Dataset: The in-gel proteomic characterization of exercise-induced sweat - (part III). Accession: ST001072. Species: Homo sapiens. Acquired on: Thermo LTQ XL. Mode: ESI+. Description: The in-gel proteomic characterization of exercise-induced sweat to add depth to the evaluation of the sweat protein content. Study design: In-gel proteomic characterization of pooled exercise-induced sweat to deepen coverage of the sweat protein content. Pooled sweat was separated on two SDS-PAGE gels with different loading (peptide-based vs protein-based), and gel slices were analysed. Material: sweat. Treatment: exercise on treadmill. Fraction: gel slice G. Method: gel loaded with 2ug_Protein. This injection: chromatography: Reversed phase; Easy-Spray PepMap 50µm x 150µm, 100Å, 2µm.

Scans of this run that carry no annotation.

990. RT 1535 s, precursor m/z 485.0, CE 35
| m/z | rel. int. |
|---|---|
| 425.1 | 100 |
| 336.1 | 16 |
| 379.2 | 12 |
| 232.0 | 8 |
| 467.1 | 6 |
| 265.9 | 5 |
| 466.2 | 5 |
| 468.1 | 5 |

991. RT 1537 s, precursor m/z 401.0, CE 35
| m/z | rel. int. |
|---|---|
| 209.9 | 100 |
| 383.1 | 14 |
| 385.1 | 14 |
| 384.0 | 13 |
| 382.2 | 7 |

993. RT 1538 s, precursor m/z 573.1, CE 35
| m/z | rel. int. |
|---|---|
| 210.0 | 100 |
| 556.0 | 47 |
| 555.3 | 23 |
| 459.0 | 19 |
| 554.4 | 11 |
| 421.1 | 6 |
| 383.0 | 5 |
| 404.1 | 5 |
| 178.0 | 5 |

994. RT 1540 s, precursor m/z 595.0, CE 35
| m/z | rel. int. |
|---|---|
| 418.1 | 100 |
| 266.0 | 67 |
| 352.1 | 39 |
| 475.0 | 37 |
| 578.2 | 33 |
| 232.0 | 15 |
| 472.1 | 15 |
| 577.3 | 13 |
| 265.0 | 12 |
| 386.2 | 12 |
| 488.2 | 8 |
| 576.4 | 7 |
| 419.1 | 4 |
| 384.0 | 4 |

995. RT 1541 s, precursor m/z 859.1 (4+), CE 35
| m/z | rel. int. |
|---|---|
| 818.9 | 100 |
| 1037.5 | 94 |
| 1091.5 | 84 |
| 778.3 | 67 |
| 788.8 | 62 |
| 983.4 | 45 |
| 929.0 | 41 |
| 737.8 | 37 |
| 1190.5 | 29 |
| 915.7 | 28 |
| 929.7 | 26 |
| 861.7 | 26 |
| 794.1 | 16 |
| 840.7 | 11 |

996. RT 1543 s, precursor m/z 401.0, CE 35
| m/z | rel. int. |
|---|---|
| 210.1 | 100 |
| 383.1 | 14 |
| 385.1 | 13 |
| 384.1 | 12 |
| 382.3 | 7 |
| 386.1 | 5 |

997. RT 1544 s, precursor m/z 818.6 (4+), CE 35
| m/z | rel. int. |
|---|---|
| 861.8 | 100 |
| 1037.6 | 18 |
| 929.5 | 15 |
| 983.5 | 12 |
| 778.5 | 10 |
| 737.9 | 6 |
| 915.8 | 4 |

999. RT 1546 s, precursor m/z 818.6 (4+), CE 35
| m/z | rel. int. |
|---|---|
| 861.8 | 100 |
| 1037.5 | 19 |
| 929.4 | 15 |
| 983.5 | 12 |
| 778.5 | 12 |
| 737.8 | 5 |

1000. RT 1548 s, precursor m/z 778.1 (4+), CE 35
| m/z | rel. int. |
|---|---|
| 861.8 | 100 |
| 983.4 | 9 |
| 737.9 | 6 |
| 929.5 | 5 |

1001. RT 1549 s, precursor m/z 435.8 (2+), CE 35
| m/z | rel. int. |
|---|---|
| 743.5 | 100 |
| 744.6 | 24 |
| 672.5 | 18 |
| 426.8 | 15 |
| 426.2 | 7 |
| 417.2 | 5 |
| 427.4 | 5 |
| 472.4 | 5 |
| 418.1 | 4 |
| 673.6 | 4 |

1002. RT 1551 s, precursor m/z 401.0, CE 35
| m/z | rel. int. |
|---|---|
| 210.0 | 100 |
| 383.2 | 22 |
| 385.1 | 13 |
| 384.1 | 10 |
| 382.4 | 9 |
| 386.1 | 4 |
| 263.9 | 4 |

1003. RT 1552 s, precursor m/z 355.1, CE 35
| m/z | rel. int. |
|---|---|
| 267.0 | 100 |
| 284.9 | 16 |
| 337.2 | 7 |

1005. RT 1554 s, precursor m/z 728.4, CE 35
| m/z | rel. int. |
|---|---|
| 556.4 | 100 |

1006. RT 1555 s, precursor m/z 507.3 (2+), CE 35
| m/z | rel. int. |
|---|---|
| 728.5 | 100 |
| 443.4 | 41 |
| 258.1 | 24 |
| 286.1 | 17 |
| 556.4 | 17 |
| 241.2 | 14 |
| 554.3 | 10 |
| 729.5 | 9 |
| 571.4 | 7 |
| 498.3 | 5 |
| 441.1 | 4 |
| 458.2 | 4 |
| 487.0 | 4 |

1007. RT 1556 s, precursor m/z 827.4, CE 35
| m/z | rel. int. |
|---|---|
| 556.4 | 100 |
| 809.6 | 4 |

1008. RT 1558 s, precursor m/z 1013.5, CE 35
| m/z | rel. int. |
|---|---|
| 556.4 | 100 |
| 996.7 | 13 |
| 978.6 | 9 |
| 995.7 | 8 |
| 443.4 | 5 |
| 538.5 | 5 |
| 539.4 | 4 |

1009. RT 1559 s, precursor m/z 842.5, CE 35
| m/z | rel. int. |
|---|---|
| 824.6 | 100 |
| 798.6 | 72 |
| 436.2 | 42 |
| 535.3 | 29 |
| 553.4 | 26 |
| 812.5 | 17 |
| 255.2 | 14 |
| 454.3 | 14 |
| 825.7 | 14 |
| 472.3 | 14 |
| 571.4 | 13 |
| 272.3 | 11 |
| 823.8 | 9 |
| 422.3 | 8 |

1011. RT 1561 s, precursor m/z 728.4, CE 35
| m/z | rel. int. |
|---|---|
| 556.4 | 100 |

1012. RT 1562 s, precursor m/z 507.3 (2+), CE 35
| m/z | rel. int. |
|---|---|
| 728.4 | 100 |
| 443.3 | 43 |
| 258.1 | 23 |
| 286.1 | 18 |
| 556.4 | 17 |
| 241.1 | 14 |
| 554.3 | 9 |
| 571.2 | 8 |
| 498.2 | 6 |
| 487.0 | 5 |
| 441.2 | 5 |
| 729.5 | 5 |

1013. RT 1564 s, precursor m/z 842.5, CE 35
| m/z | rel. int. |
|---|---|
| 824.7 | 100 |
| 798.6 | 71 |
| 436.1 | 49 |
| 535.3 | 27 |
| 553.3 | 21 |
| 454.2 | 19 |
| 823.9 | 19 |
| 812.6 | 17 |
| 825.7 | 17 |
| 272.3 | 16 |
| 255.2 | 14 |
| 571.4 | 13 |
| 472.3 | 10 |
| 780.5 | 10 |

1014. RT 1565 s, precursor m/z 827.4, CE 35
| m/z | rel. int. |
|---|---|
| 556.4 | 100 |
| 810.6 | 5 |
| 809.8 | 4 |
| 538.5 | 4 |

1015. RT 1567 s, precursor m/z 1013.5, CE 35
| m/z | rel. int. |
|---|---|
| 556.4 | 100 |
| 996.6 | 12 |
| 995.6 | 8 |
| 978.6 | 8 |
| 443.4 | 6 |
| 539.5 | 5 |
| 538.4 | 5 |

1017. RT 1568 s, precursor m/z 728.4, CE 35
| m/z | rel. int. |
|---|---|
| 556.4 | 100 |

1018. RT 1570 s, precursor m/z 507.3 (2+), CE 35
| m/z | rel. int. |
|---|---|
| 728.5 | 100 |
| 443.3 | 45 |
| 258.1 | 23 |
| 286.0 | 17 |
| 556.4 | 16 |
| 241.1 | 14 |
| 571.3 | 8 |
| 487.0 | 8 |
| 498.6 | 8 |
| 554.3 | 8 |
| 489.2 | 6 |
| 441.2 | 5 |
| 490.1 | 5 |
| 553.7 | 5 |

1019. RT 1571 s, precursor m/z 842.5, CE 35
| m/z | rel. int. |
|---|---|
| 824.6 | 100 |
| 798.6 | 52 |
| 436.2 | 37 |
| 535.3 | 24 |
| 825.6 | 21 |
| 553.3 | 14 |
| 255.1 | 13 |
| 454.3 | 13 |
| 812.5 | 13 |
| 272.1 | 12 |
| 472.4 | 10 |
| 780.4 | 10 |
| 571.5 | 9 |
| 353.2 | 7 |

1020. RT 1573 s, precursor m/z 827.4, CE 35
| m/z | rel. int. |
|---|---|
| 556.4 | 100 |
| 809.4 | 5 |
| 810.4 | 5 |
| 538.4 | 4 |

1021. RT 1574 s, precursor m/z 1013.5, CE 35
| m/z | rel. int. |
|---|---|
| 556.4 | 100 |
| 996.6 | 15 |
| 995.6 | 10 |
| 978.6 | 6 |
| 443.4 | 6 |

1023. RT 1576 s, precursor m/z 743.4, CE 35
| m/z | rel. int. |
|---|---|
| 725.5 | 100 |
| 699.5 | 50 |
| 255.2 | 22 |
| 320.2 | 18 |
| 436.2 | 16 |
| 726.5 | 14 |
| 337.1 | 13 |
| 272.2 | 12 |
| 454.2 | 10 |
| 713.6 | 10 |
| 472.3 | 7 |
| 664.6 | 7 |
| 385.3 | 6 |
| 681.6 | 5 |

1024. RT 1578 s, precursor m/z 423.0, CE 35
| m/z | rel. int. |
|---|---|
| 265.0 | 100 |
| 413.4 | 37 |
| 180.9 | 15 |
| 405.1 | 8 |
| 210.0 | 8 |
| 404.1 | 7 |
| 211.0 | 5 |
| 212.1 | 4 |

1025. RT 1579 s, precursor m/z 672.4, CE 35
| m/z | rel. int. |
|---|---|
| 628.5 | 100 |
| 556.4 | 60 |
| 255.2 | 42 |
| 654.6 | 33 |
| 655.5 | 17 |
| 557.5 | 16 |
| 653.9 | 14 |
| 272.1 | 12 |
| 637.4 | 8 |
| 472.4 | 7 |
| 662.5 | 6 |
| 610.5 | 6 |
| 270.1 | 5 |
| 593.5 | 5 |

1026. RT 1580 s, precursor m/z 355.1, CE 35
| m/z | rel. int. |
|---|---|
| 267.1 | 100 |
| 284.9 | 17 |
| 337.1 | 8 |

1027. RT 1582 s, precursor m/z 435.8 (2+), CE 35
| m/z | rel. int. |
|---|---|
| 743.5 | 100 |
| 744.7 | 24 |
| 427.0 | 21 |
| 672.5 | 17 |
| 426.3 | 10 |
| 417.0 | 10 |
| 418.0 | 7 |
| 472.3 | 6 |
| 493.1 | 4 |
| 323.1 | 4 |
| 574.8 | 4 |

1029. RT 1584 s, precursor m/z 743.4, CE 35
| m/z | rel. int. |
|---|---|
| 725.5 | 100 |
| 699.5 | 52 |
| 255.1 | 24 |
| 436.1 | 21 |
| 320.1 | 20 |
| 272.1 | 15 |
| 337.0 | 14 |
| 454.3 | 13 |
| 726.6 | 12 |
| 713.5 | 9 |
| 681.5 | 7 |
| 664.5 | 6 |
| 571.5 | 6 |
| 708.6 | 6 |

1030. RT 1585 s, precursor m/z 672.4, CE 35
| m/z | rel. int. |
|---|---|
| 628.4 | 100 |
| 556.4 | 61 |
| 654.5 | 39 |
| 255.2 | 36 |
| 557.4 | 19 |
| 655.5 | 17 |
| 272.2 | 15 |
| 653.8 | 13 |
| 642.5 | 9 |
| 662.5 | 8 |
| 472.5 | 8 |
| 637.5 | 7 |
| 385.2 | 6 |
| 593.4 | 6 |

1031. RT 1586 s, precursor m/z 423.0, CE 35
| m/z | rel. int. |
|---|---|
| 265.0 | 100 |
| 413.4 | 31 |
| 180.9 | 16 |
| 405.1 | 8 |
| 210.0 | 7 |
| 404.0 | 7 |
| 211.1 | 5 |
| 148.0 | 5 |

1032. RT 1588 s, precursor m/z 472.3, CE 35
| m/z | rel. int. |
|---|---|
| 255.3 | 100 |
| 272.2 | 35 |
| 454.3 | 26 |
| 442.3 | 21 |
| 175.1 | 19 |
| 455.2 | 16 |
| 212.1 | 14 |
| 254.3 | 12 |
| 158.1 | 11 |
| 453.7 | 10 |
| 140.1 | 8 |
| 426.3 | 7 |
| 427.2 | 7 |
| 280.3 | 5 |

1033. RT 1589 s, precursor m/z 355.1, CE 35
| m/z | rel. int. |
|---|---|
| 267.0 | 100 |
| 284.9 | 17 |
| 337.2 | 6 |
| 339.1 | 5 |

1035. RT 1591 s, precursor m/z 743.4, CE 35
| m/z | rel. int. |
|---|---|
| 725.5 | 100 |
| 699.5 | 43 |
| 255.2 | 19 |
| 320.1 | 16 |
| 436.2 | 16 |
| 337.1 | 14 |
| 272.1 | 14 |
| 454.3 | 11 |
| 726.6 | 9 |
| 713.5 | 8 |
| 472.3 | 8 |
| 707.4 | 7 |
| 681.6 | 5 |
| 664.5 | 5 |

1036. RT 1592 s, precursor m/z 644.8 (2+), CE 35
| m/z | rel. int. |
|---|---|
| 375.2 | 100 |
| 627.1 | 80 |
| 474.3 | 76 |
| 802.6 | 72 |
| 896.6 | 72 |
| 602.6 | 69 |
| 626.1 | 39 |
| 304.2 | 36 |
| 715.6 | 36 |
| 1046.6 | 33 |
| 967.4 | 26 |
| 669.2 | 24 |
| 914.4 | 22 |
| 601.9 | 20 |

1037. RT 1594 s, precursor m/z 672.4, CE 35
| m/z | rel. int. |
|---|---|
| 628.4 | 100 |
| 556.4 | 60 |
| 654.5 | 49 |
| 255.2 | 44 |
| 557.4 | 24 |
| 655.5 | 18 |
| 653.6 | 14 |
| 272.3 | 14 |
| 472.2 | 8 |
| 637.5 | 8 |
| 662.3 | 7 |
| 663.1 | 7 |
| 593.5 | 7 |
| 642.6 | 6 |

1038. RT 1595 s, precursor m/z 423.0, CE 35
| m/z | rel. int. |
|---|---|
| 265.0 | 100 |
| 413.4 | 31 |
| 181.0 | 16 |
| 405.1 | 8 |
| 404.1 | 6 |
| 210.0 | 5 |
| 148.1 | 4 |

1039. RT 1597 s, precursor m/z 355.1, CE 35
| m/z | rel. int. |
|---|---|
| 267.0 | 100 |
| 284.9 | 17 |
| 337.1 | 6 |

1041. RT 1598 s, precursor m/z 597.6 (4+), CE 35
| m/z | rel. int. |
|---|---|
| 721.1 | 100 |
| 580.1 | 20 |
| 511.9 | 10 |
| 683.4 | 9 |
| 767.0 | 9 |
| 579.3 | 5 |
| 767.7 | 5 |
| 762.1 | 4 |
| 420.1 | 4 |
| 715.0 | 4 |

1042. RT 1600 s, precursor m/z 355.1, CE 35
| m/z | rel. int. |
|---|---|
| 267.0 | 100 |
| 285.0 | 15 |
| 337.2 | 6 |
| 339.1 | 5 |

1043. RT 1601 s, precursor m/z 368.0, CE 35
| m/z | rel. int. |
|---|---|
| 266.0 | 100 |
| 264.9 | 79 |
| 350.1 | 52 |
| 349.3 | 29 |
| 351.2 | 24 |
| 234.0 | 21 |
| 232.0 | 13 |
| 200.1 | 9 |
| 327.0 | 8 |
| 348.6 | 8 |
| 271.2 | 7 |
| 359.6 | 7 |
| 323.1 | 7 |
| 208.1 | 6 |

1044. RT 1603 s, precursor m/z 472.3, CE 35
| m/z | rel. int. |
|---|---|
| 255.1 | 100 |
| 272.2 | 35 |
| 454.3 | 32 |
| 175.2 | 21 |
| 442.4 | 18 |
| 455.2 | 17 |
| 212.1 | 14 |
| 426.1 | 10 |
| 158.2 | 9 |
| 280.3 | 8 |
| 140.1 | 7 |
| 436.2 | 5 |
| 453.5 | 5 |
| 437.3 | 5 |

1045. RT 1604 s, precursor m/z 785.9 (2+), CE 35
| m/z | rel. int. |
|---|---|
| 768.2 | 100 |
| 685.5 | 96 |
| 836.5 | 71 |
| 767.3 | 48 |
| 735.2 | 42 |
| 668.9 | 37 |
| 1094.6 | 35 |
| 776.8 | 34 |
| 1424.7 | 30 |
| 517.4 | 29 |
| 861.8 | 29 |
| 667.5 | 29 |
| 1137.4 | 28 |
| 761.3 | 27 |

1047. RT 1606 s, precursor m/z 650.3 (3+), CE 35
| m/z | rel. int. |
|---|---|
| 581.1 | 100 |
| 703.2 | 53 |
| 797.2 | 48 |
| 861.7 | 48 |
| 771.3 | 40 |
| 638.8 | 38 |
| 772.5 | 15 |
| 603.5 | 13 |
| 852.7 | 12 |
| 846.5 | 11 |
| 665.1 | 10 |
| 694.2 | 10 |
| 633.1 | 9 |
| 575.0 | 9 |

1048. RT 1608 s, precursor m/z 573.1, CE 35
| m/z | rel. int. |
|---|---|
| 210.0 | 100 |
| 555.2 | 47 |
| 556.1 | 47 |
| 554.2 | 15 |
| 459.1 | 9 |
| 421.1 | 6 |
| 178.1 | 6 |
| 255.1 | 6 |
| 538.1 | 4 |

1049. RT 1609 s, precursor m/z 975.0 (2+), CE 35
| m/z | rel. int. |
|---|---|
| 1160.7 | 100 |
| 956.9 | 85 |
| 957.6 | 65 |
| 603.4 | 45 |
| 796.9 | 43 |
| 1329.6 | 33 |
| 771.4 | 32 |
| 958.4 | 29 |
| 846.6 | 23 |
| 1328.8 | 19 |
| 1275.8 | 17 |
| 718.3 | 17 |
| 829.3 | 16 |
| 861.6 | 14 |

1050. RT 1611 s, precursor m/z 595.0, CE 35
| m/z | rel. int. |
|---|---|
| 418.1 | 100 |
| 266.0 | 67 |
| 578.1 | 45 |
| 475.1 | 39 |
| 352.1 | 38 |
| 577.2 | 33 |
| 503.2 | 20 |
| 232.0 | 16 |
| 386.1 | 15 |
| 472.1 | 14 |
| 576.5 | 12 |
| 264.9 | 11 |
| 586.5 | 8 |
| 513.0 | 7 |

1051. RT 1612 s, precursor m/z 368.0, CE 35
| m/z | rel. int. |
|---|---|
| 266.0 | 100 |
| 265.0 | 84 |
| 350.2 | 45 |
| 349.3 | 31 |
| 234.0 | 24 |
| 351.3 | 22 |
| 231.9 | 15 |
| 292.0 | 9 |
| 271.2 | 8 |
| 200.0 | 8 |
| 359.3 | 8 |
| 326.9 | 7 |
| 322.1 | 6 |
| 324.2 | 5 |

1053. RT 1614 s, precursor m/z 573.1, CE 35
| m/z | rel. int. |
|---|---|
| 210.1 | 100 |
| 556.0 | 50 |
| 555.1 | 39 |
| 459.2 | 12 |
| 554.3 | 10 |
| 563.4 | 8 |
| 421.2 | 5 |
| 178.2 | 5 |
| 255.0 | 4 |
| 404.0 | 4 |

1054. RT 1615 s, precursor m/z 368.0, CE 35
| m/z | rel. int. |
|---|---|
| 266.0 | 100 |
| 265.0 | 80 |
| 350.1 | 40 |
| 349.2 | 23 |
| 234.0 | 18 |
| 351.2 | 16 |
| 231.9 | 10 |
| 327.0 | 9 |
| 200.0 | 7 |
| 358.6 | 6 |
| 271.3 | 5 |
| 323.2 | 4 |
| 325.0 | 4 |
| 332.0 | 4 |

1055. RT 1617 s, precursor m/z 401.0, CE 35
| m/z | rel. int. |
|---|---|
| 210.0 | 100 |
| 383.2 | 22 |
| 385.1 | 15 |
| 263.9 | 14 |
| 384.2 | 11 |
| 382.1 | 9 |
| 336.1 | 6 |
| 266.0 | 6 |
| 188.0 | 5 |
| 249.0 | 4 |

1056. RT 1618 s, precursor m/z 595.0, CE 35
| m/z | rel. int. |
|---|---|
| 418.0 | 100 |
| 266.0 | 66 |
| 578.1 | 56 |
| 352.1 | 48 |
| 475.1 | 47 |
| 576.5 | 32 |
| 577.3 | 26 |
| 265.2 | 19 |
| 386.2 | 19 |
| 232.0 | 17 |
| 472.2 | 16 |
| 503.3 | 14 |
| 586.3 | 13 |
| 559.2 | 10 |

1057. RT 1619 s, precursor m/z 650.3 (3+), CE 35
| m/z | rel. int. |
|---|---|
| 580.9 | 100 |
| 632.3 | 65 |
| 702.9 | 59 |
| 771.4 | 54 |
| 631.5 | 47 |
| 796.9 | 44 |
| 861.5 | 42 |
| 535.8 | 37 |
| 633.3 | 33 |
| 638.4 | 28 |
| 640.7 | 26 |
| 603.4 | 23 |
| 641.5 | 21 |
| 614.2 | 19 |

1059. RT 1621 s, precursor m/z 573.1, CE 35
| m/z | rel. int. |
|---|---|
| 210.0 | 100 |
| 556.1 | 57 |
| 555.2 | 38 |
| 554.4 | 23 |
| 459.2 | 14 |
| 563.6 | 7 |
| 421.2 | 7 |
| 466.4 | 7 |
| 178.1 | 6 |
| 553.3 | 5 |
| 467.4 | 5 |
| 458.1 | 5 |
| 255.1 | 5 |
| 537.0 | 5 |

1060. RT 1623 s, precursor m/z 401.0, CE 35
| m/z | rel. int. |
|---|---|
| 210.0 | 100 |
| 383.1 | 20 |
| 385.0 | 19 |
| 263.9 | 15 |
| 384.0 | 12 |
| 382.2 | 10 |
| 336.1 | 7 |
| 265.9 | 6 |
| 188.0 | 6 |
| 249.2 | 5 |
| 386.0 | 5 |

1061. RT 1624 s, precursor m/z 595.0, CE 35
| m/z | rel. int. |
|---|---|
| 418.0 | 100 |
| 266.1 | 58 |
| 578.0 | 46 |
| 577.0 | 43 |
| 475.1 | 35 |
| 352.1 | 31 |
| 503.3 | 17 |
| 472.1 | 16 |
| 576.1 | 13 |
| 265.2 | 13 |
| 386.2 | 13 |
| 585.6 | 13 |
| 232.0 | 12 |
| 559.1 | 10 |
